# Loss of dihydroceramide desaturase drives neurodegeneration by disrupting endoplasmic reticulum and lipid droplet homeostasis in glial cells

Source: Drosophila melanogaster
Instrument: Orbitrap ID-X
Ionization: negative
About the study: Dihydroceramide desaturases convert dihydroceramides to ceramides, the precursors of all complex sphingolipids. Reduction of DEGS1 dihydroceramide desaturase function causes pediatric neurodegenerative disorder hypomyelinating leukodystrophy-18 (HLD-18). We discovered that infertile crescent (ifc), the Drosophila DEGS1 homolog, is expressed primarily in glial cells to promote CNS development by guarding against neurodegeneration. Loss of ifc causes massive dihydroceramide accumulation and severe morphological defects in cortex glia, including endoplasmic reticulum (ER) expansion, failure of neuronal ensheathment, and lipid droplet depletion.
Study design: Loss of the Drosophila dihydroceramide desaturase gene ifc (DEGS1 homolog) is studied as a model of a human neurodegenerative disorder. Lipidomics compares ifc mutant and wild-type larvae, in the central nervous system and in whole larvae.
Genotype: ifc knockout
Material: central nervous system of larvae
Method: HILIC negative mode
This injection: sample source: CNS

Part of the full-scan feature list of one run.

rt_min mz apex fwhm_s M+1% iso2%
0.21 93.009 1.0e5 13 - -
0.21 156.946 4.3e4 7 - -
0.21 194.906 3.7e4 6 - -
0.25 91.030 3.1e4 7 - -
0.25 93.001 2.5e4 37 - -
0.31 126.905 4.7e4 9 - -
0.31 135.945 4.2e4 15 - -
0.31 88.040 3.3e4 11 - -
0.34 83.025 4.3e4 9 - -
0.34 99.020 3.8e4 11 - -
0.37 91.030 3.7e4 8 5 -
0.37 194.906 3.6e4 28 - -
0.37 97.041 3.2e4 11 4 8
0.40 88.040 3.4e4 15 - -
0.50 94.981 3.8e5 21 - -
0.50 166.054 1.2e5 13 - -
0.50 83.025 5.2e4 9 2 -
0.50 91.030 4.1e4 7 - -
0.50 99.020 4.1e4 11 - -
0.50 97.041 3.3e4 9 - -
0.65 166.054 1.2e5 21 - -
0.65 97.041 3.7e4 18 - -
0.71 88.040 3.9e4 29 - -
0.74 671.448 2.3e5 9 91 -
0.74 684.455 2.0e5 9 79 -
0.74 93.009 1.2e5 27 - -
0.74 697.463 9.3e4 7 86 -
0.74 135.945 5.9e4 36 - -
0.74 325.166 4.6e4 7 - -
0.74 93.008 2.6e4 17 - -
0.77 332.174 9.7e4 7 42 -
0.77 99.020 4.2e4 19 - -
0.77 130.087 2.7e4 42 - -
0.77 710.973 2.6e4 5 - -
0.77 74.025 2.6e4 45 - -
0.80 325.184 2.6e6 7 17 3
0.80 311.169 2.6e6 7 16 4
0.80 339.200 1.8e6 7 19 3
0.80 248.080 9.8e5 7 20 -
0.80 297.153 7.9e5 7 16 4
0.80 321.174 7.6e5 7 15 7
0.80 473.283 6.6e5 7 27 -
0.80 265.148 6.6e5 7 12 -
0.80 94.981 4.4e5 26 - -
0.80 241.072 1.7e5 7 23 -
0.80 251.096 1.4e5 7 - -
0.80 305.179 1.1e5 7 - -
0.80 255.088 1.0e5 7 - -
0.80 249.078 7.4e4 8 - -
0.80 126.905 6.7e4 31 - -
0.80 378.745 5.7e4 8 - -
0.80 535.284 4.9e4 7 - -
0.80 719.488 4.0e4 8 - -
0.80 417.211 3.8e4 7 - -
0.80 76.970 3.6e4 19 - -
0.80 137.940 3.5e4 19 - -
0.80 279.164 3.0e4 7 - -
0.80 247.072 2.7e4 8 - -
0.80 130.931 2.6e4 40 - -
0.80 121.041 2.5e4 55 - -
0.83 283.264 2.7e7 8 19 1
0.83 293.176 5.0e6 7 15 1
0.83 281.249 4.1e6 7 17 16
0.83 786.529 1.9e6 7 46 13
0.83 758.498 6.5e5 7 44 -
0.83 311.296 6.3e5 7 20 -
0.83 833.519 6.3e5 7 43 -
0.83 236.106 6.0e5 7 11 1
0.83 221.155 4.0e5 7 9 -
0.83 784.513 3.1e5 7 39 -
0.83 760.513 2.9e5 7 41 -
0.83 807.504 2.8e5 7 33 12
0.83 277.218 2.6e5 7 17 -
0.83 299.259 2.4e5 7 23 -
0.83 859.534 2.1e5 7 47 -
0.83 269.249 2.1e5 8 15 -
0.83 861.550 2.0e5 7 63 17
0.83 782.498 1.9e5 7 54 -
0.83 239.129 1.9e5 7 - -
0.83 805.488 1.8e5 7 41 -
0.83 392.761 1.7e5 7 42 -
0.83 831.503 1.7e5 7 61 -
0.83 173.495 1.6e5 12 - -
0.83 298.239 1.6e5 7 - -
0.83 271.228 1.4e5 7 - -
0.83 339.327 1.4e5 7 - -
0.83 326.270 1.3e5 7 - -
0.83 857.518 1.2e5 7 61 -
0.83 250.145 1.1e5 5 - -
0.83 70.816 1.0e5 7 - -
0.83 297.243 9.9e4 8 - -
0.83 185.154 9.2e4 8 - -
0.83 301.015 9.2e4 7 - -
0.83 220.147 8.5e4 5 - -
0.83 253.212 8.1e4 7 - -
0.83 732.482 7.6e4 8 55 -
0.83 309.171 7.0e4 8 - -
0.83 114.936 6.8e4 37 - -
0.83 269.140 6.6e4 7 - -
0.83 83.025 6.6e4 20 - -
0.83 341.269 5.8e4 7 - -
0.83 756.483 5.8e4 7 41 -
0.83 367.358 5.7e4 5 - -
0.83 340.330 5.6e4 5 - -
0.83 375.034 5.2e4 7 - -
0.83 269.131 5.2e4 7 - -
0.83 187.134 5.1e4 14 - -
0.83 87.393 4.5e4 7 - -
0.83 829.489 4.2e4 5 - -
0.83 87.392 4.0e4 7 - -
0.83 730.467 3.6e4 7 - -
0.83 134.047 3.5e4 26 - -
0.83 103.040 3.4e4 29 - -
0.83 116.934 3.1e4 17 - -
0.83 257.176 3.0e4 10 - -
0.83 779.470 2.9e4 5 - -
0.83 780.480 2.6e4 7 - -
0.83 145.050 2.5e4 12 - -
0.86 255.233 3.0e7 7 17 1
0.86 253.218 3.5e6 7 18 20
0.86 227.202 2.4e6 7 13 -
0.86 199.170 1.4e6 5 - -
0.86 279.233 6.8e5 7 17 14
0.86 225.186 4.7e5 7 12 -
0.86 213.186 3.6e5 7 18 -
0.86 241.218 3.2e5 7 - -
0.86 171.137 2.5e5 7 - -
0.86 285.126 1.4e5 5 - -
0.86 269.212 6.2e4 8 - -
0.86 241.145 5.0e4 10 - -
0.86 128.035 4.8e4 44 - -
0.86 173.118 4.3e4 8 - -
0.86 211.018 4.2e4 7 - -
0.86 157.052 3.8e4 10 - -
0.86 171.102 3.6e4 7 - -
0.86 267.233 3.2e4 7 - -
0.86 98.025 3.1e4 45 - -
0.86 249.150 3.0e4 7 - -
0.86 178.051 3.0e4 18 - -
0.86 239.202 2.7e4 5 - -
0.86 116.025 2.6e4 36 - -
0.86 229.144 2.5e4 15 - -
0.86 209.154 2.5e4 10 - -
0.86 112.984 2.5e4 21 - -
0.88 157.123 5.5e6 5 1 -
0.88 157.121 8.5e5 8 6 3
0.88 143.106 9.4e4 8 - -
0.88 227.129 8.7e4 10 - -
0.88 183.139 3.6e4 7 - -
0.88 177.092 3.1e4 7 - -
0.88 681.363 2.8e4 5 - -
0.91 207.012 8.1e4 7 - -
0.91 163.076 4.1e4 7 - -
0.91 185.118 3.7e4 20 - -
0.91 169.123 3.0e4 7 - -
0.91 129.091 2.5e4 15 - -
0.94 157.121 2.7e5 8 20 8
0.94 187.096 2.0e5 7 - -
0.94 242.176 2.0e5 8 - -
0.94 173.081 3.0e4 8 - -
0.97 149.061 1.6e5 8 - -
1.00 157.087 1.0e5 8 - -
1.00 91.021 4.4e4 56 - -
1.00 167.038 2.9e4 12 - -
1.02 384.312 5.9e6 5 20 2
1.02 283.256 2.5e6 5 20 -
1.02 716.524 2.1e6 7 41 7
1.02 417.322 1.7e6 5 27 -
1.02 742.539 1.5e6 7 32 19
1.02 714.508 1.3e6 7 38 -
1.02 375.312 1.1e6 5 20 -
1.02 165.041 8.4e5 7 - -
1.02 223.028 8.4e5 7 - -
1.02 393.278 8.3e5 5 - -
1.02 697.291 8.1e5 7 32 -
1.02 239.060 7.8e5 7 - -
1.02 688.493 7.3e5 7 35 -
1.02 313.078 7.0e5 7 - -
1.02 94.981 6.1e5 7 - -
1.02 283.254 6.0e5 5 25 -
1.02 311.296 4.2e5 5 18 -
1.02 283.251 4.0e5 5 - -
1.02 702.545 3.6e5 7 - -
1.02 686.477 3.5e5 7 - -
1.02 655.422 3.0e5 7 - -
1.02 740.524 2.9e5 7 61 -
1.02 173.495 2.9e5 8 - -
1.02 443.248 2.9e5 5 - -
1.02 689.560 2.7e5 5 - -
1.02 149.009 2.6e5 7 - -
1.02 538.521 2.5e5 7 - -
1.02 326.270 2.5e5 5 - -
1.02 91.022 2.4e5 62 - -
1.02 712.493 2.1e5 7 - -
1.02 726.544 2.1e5 7 - -
1.02 300.182 1.7e5 7 - -
1.02 347.280 1.7e5 5 - -
1.02 395.244 1.7e5 5 - -
1.02 728.560 1.6e5 5 - -
1.02 400.295 1.5e5 5 - -
1.02 240.059 1.5e5 7 - -
1.02 373.045 1.5e5 5 - -
1.02 279.233 1.5e5 7 - -
1.02 339.326 1.4e5 7 - -
1.02 307.122 1.4e5 5 - -
1.02 93.009 1.3e5 18 - -
1.02 297.047 1.2e5 7 - -
1.02 173.118 1.2e5 8 - -
1.02 225.025 1.2e5 8 - -
1.02 224.028 1.2e5 7 - -
1.02 418.317 1.2e5 5 - -
1.02 112.985 1.1e5 27 - -
1.02 730.574 1.1e5 7 - -
1.02 245.007 9.6e4 8 - -
1.02 91.030 8.9e4 33 - -
1.02 738.507 8.8e4 5 - -
1.02 205.157 8.7e4 10 - -
1.02 143.071 8.4e4 8 - -
1.02 166.040 7.7e4 8 - -
1.02 253.214 7.6e4 8 - -
1.02 98.025 7.6e4 8 - -
1.02 311.168 7.3e4 8 - -
1.02 189.113 7.1e4 13 - -
1.02 85.029 6.9e4 8 - -
1.02 591.394 6.6e4 7 - -
1.02 76.970 6.1e4 13 - -
1.02 89.024 5.6e4 8 - -
1.02 250.145 5.0e4 7 - -
1.05 283.264 9.6e7 7 20 2
1.05 255.233 1.9e7 7 15 1
1.05 400.307 5.6e6 5 22 3
1.05 357.301 3.9e6 5 24 -
1.05 403.306 2.2e6 5 25 -
1.05 661.529 1.2e6 5 39 -
1.05 401.291 1.0e6 5 - -
1.05 372.275 6.9e5 5 14 -
1.05 301.166 6.9e5 7 - -
1.05 715.609 6.8e5 5 36 -
1.05 633.497 6.2e5 7 - -
1.05 205.160 6.0e5 5 - -
1.05 329.270 6.0e5 5 - -
1.05 356.281 5.2e5 7 - -
1.05 173.493 3.8e5 7 - -
1.05 70.816 3.4e5 7 - -
1.05 413.197 3.4e5 7 - -
1.05 395.275 3.2e5 5 - -
1.05 269.249 3.1e5 7 - -
1.05 389.291 2.7e5 7 - -
1.05 371.280 2.3e5 5 - -
1.05 375.275 2.3e5 5 - -
1.05 297.243 2.0e5 7 - -
1.05 687.577 1.8e5 5 - -
1.05 233.155 1.8e5 7 - -
1.05 299.026 1.4e5 7 - -
1.05 173.044 1.2e5 10 - -
1.05 101.061 1.1e5 7 - -
1.05 126.905 1.1e5 20 - -
1.05 241.218 1.1e5 8 - -
1.05 185.082 1.0e5 8 - -
1.05 71.067 8.6e4 5 - -
1.05 128.035 8.0e4 18 - -
1.05 235.170 7.0e4 8 - -
1.05 270.812 5.9e4 12 - -
1.05 116.928 5.5e4 10 - -
1.05 220.147 4.6e4 10 - -
1.05 277.218 4.5e4 10 - -
1.05 243.160 4.5e4 10 - -
1.05 114.020 4.1e4 12 - -
1.05 115.075 4.0e4 15 - -
1.05 141.020 3.9e4 10 - -
1.05 143.035 3.7e4 10 - -
1.05 138.031 3.7e4 10 - -
1.05 96.970 3.4e4 8 - -
1.05 87.045 3.2e4 12 - -
1.08 121.028 2.3e5 8 - -
1.08 233.104 1.7e5 8 - -
1.08 172.038 9.2e4 7 - -
1.08 299.259 6.4e4 8 - -
1.08 129.055 5.1e4 10 - -
1.08 117.056 4.0e4 8 - -
1.08 103.040 3.7e4 15 - -
1.08 130.087 3.5e4 8 - -
1.08 97.041 3.0e4 15 - -
1.08 237.125 2.9e4 15 - -
1.08 113.036 2.8e4 22 - -
1.08 74.025 2.7e4 12 - -
1.11 818.555 3.0e5 7 39 -
1.11 792.540 2.7e5 7 45 14
1.11 790.525 2.2e5 7 57 -
1.11 820.570 1.7e5 7 - -
1.11 239.051 1.2e5 5 - -
1.11 226.181 8.1e4 7 17 -
1.11 76.970 3.5e4 10 - -
1.11 844.573 2.9e4 5 - -
1.11 817.544 2.6e4 5 - -
1.13 112.985 1.1e5 7 - -
1.13 174.023 3.6e4 7 - -
1.13 135.945 3.2e4 8 - -
1.16 203.065 9.7e5 7 10 4
1.16 478.295 7.1e4 5 - -
1.16 68.014 5.5e4 41 - -
1.16 162.024 3.5e4 7 - -
1.16 87.045 3.5e4 5 - -
1.19 85.029 4.9e4 7 - -
1.22 75.008 1.4e5 7 11 -
1.22 103.040 9.4e4 9 - -
1.22 237.062 5.8e4 12 - -
1.22 171.066 2.8e4 7 - -
1.25 97.041 5.7e4 12 - -
1.25 114.019 3.2e4 7 - -
1.27 166.054 1.7e5 36 - -
1.27 115.003 5.0e4 11 3 -
1.31 89.023 1.3e5 9 - -
1.37 89.024 2.3e5 13 - -
1.40 108.996 3.2e4 14 - -
1.43 75.008 2.7e5 9 10 -
1.46 109.041 3.2e4 11 - -
1.49 163.033 5.6e4 18 8 4
1.49 104.025 3.8e4 14 - -
1.52 91.030 6.5e4 22 4 -
1.55 165.019 1.1e6 7 9 1
1.55 83.025 8.9e4 13 2 4
1.55 121.029 8.5e4 7 6 -
1.55 126.905 6.6e4 20 - -
1.55 116.934 2.6e4 9 - -
1.58 165.017 1.9e5 7 9 4
1.58 93.009 1.5e5 14 - -
1.58 114.936 6.4e4 9 - -
1.58 689.563 4.1e4 13 42 12
1.61 116.928 1.3e5 9 - -
1.61 661.530 1.1e5 11 42 -
1.61 112.985 8.2e4 13 - -
1.61 116.927 2.7e4 9 - -
1.64 633.499 4.3e4 11 36 9
1.67 87.009 4.8e4 9 - -
1.70 127.076 3.7e4 9 - -
1.70 92.025 2.7e4 14 - -
1.73 171.066 1.3e5 9 6 -
1.73 91.022 7.5e4 11 - -
1.73 87.009 4.7e4 9 - -
1.76 116.928 2.1e5 9 - -
1.76 93.009 1.7e5 14 3 -
1.76 112.985 1.2e5 7 2 -
1.76 83.025 1.2e5 5 - -
1.76 114.936 8.4e4 11 - -
1.76 157.052 5.8e4 9 5 3
1.76 68.014 4.9e4 11 - -
1.76 135.945 4.9e4 16 - -
1.76 128.035 3.8e4 16 - -
1.76 119.025 3.1e4 49 - -
1.76 116.934 3.0e4 12 - -
1.76 90.010 2.8e4 22 - -
1.76 112.984 2.5e4 7 10 -
1.76 98.025 2.4e4 78 - -
1.76 121.041 2.4e4 190 - -
1.79 237.062 3.0e4 9 - -
1.79 83.024 3.0e4 18 - -
1.79 117.019 2.7e4 9 - -
1.82 91.028 1.1e5 7 - -
1.82 129.019 4.4e4 5 - -
1.82 134.047 3.0e4 14 - -
1.82 138.031 2.7e4 7 - -
1.82 119.035 2.5e4 7 - -
1.82 173.494 2.4e4 9 - -
1.84 68.014 3.8e4 16 - -
1.87 94.981 4.5e5 11 - -
1.87 83.025 5.9e4 9 - -
1.87 281.249 3.4e4 71 19 -
1.90 255.233 1.9e5 81 - -
1.90 283.264 1.9e5 56 14 1
1.90 165.019 3.5e4 13 - -
1.90 129.038 3.2e4 22 - -
1.90 76.970 2.5e4 20 - -
1.96 94.981 4.4e5 18 - -
1.96 150.989 4.8e4 5 - -
1.96 99.020 4.2e4 23 - -
2.06 128.034 9.1e4 15 - -
2.09 111.020 9.6e4 9 - -
2.12 91.022 1.3e5 13 - -
2.12 93.009 1.0e5 15 - -
2.15 126.905 5.7e4 5 - -
2.21 116.928 8.3e4 33 - -
2.21 88.040 3.4e4 20 - -
2.21 78.919 2.7e4 11 - -
2.24 99.020 4.2e4 46 3 -
2.27 80.917 4.2e4 11 - -
2.30 78.919 3.1e4 15 - -
2.36 93.009 1.1e5 18 4 -
2.36 114.936 3.2e4 17 - -
2.39 166.054 1.3e5 42 - -
2.39 126.905 6.6e4 22 - -
2.39 112.985 5.4e4 13 - -
2.39 93.001 2.9e4 13 - -
2.48 83.025 6.1e4 29 - -
2.51 94.981 4.2e5 31 - -
2.51 91.022 1.3e5 13 - -
2.51 134.894 3.8e4 6 - -
2.51 88.040 3.4e4 42 - -
2.54 134.047 6.4e4 13 4 -
2.60 134.894 1.2e5 7 - -
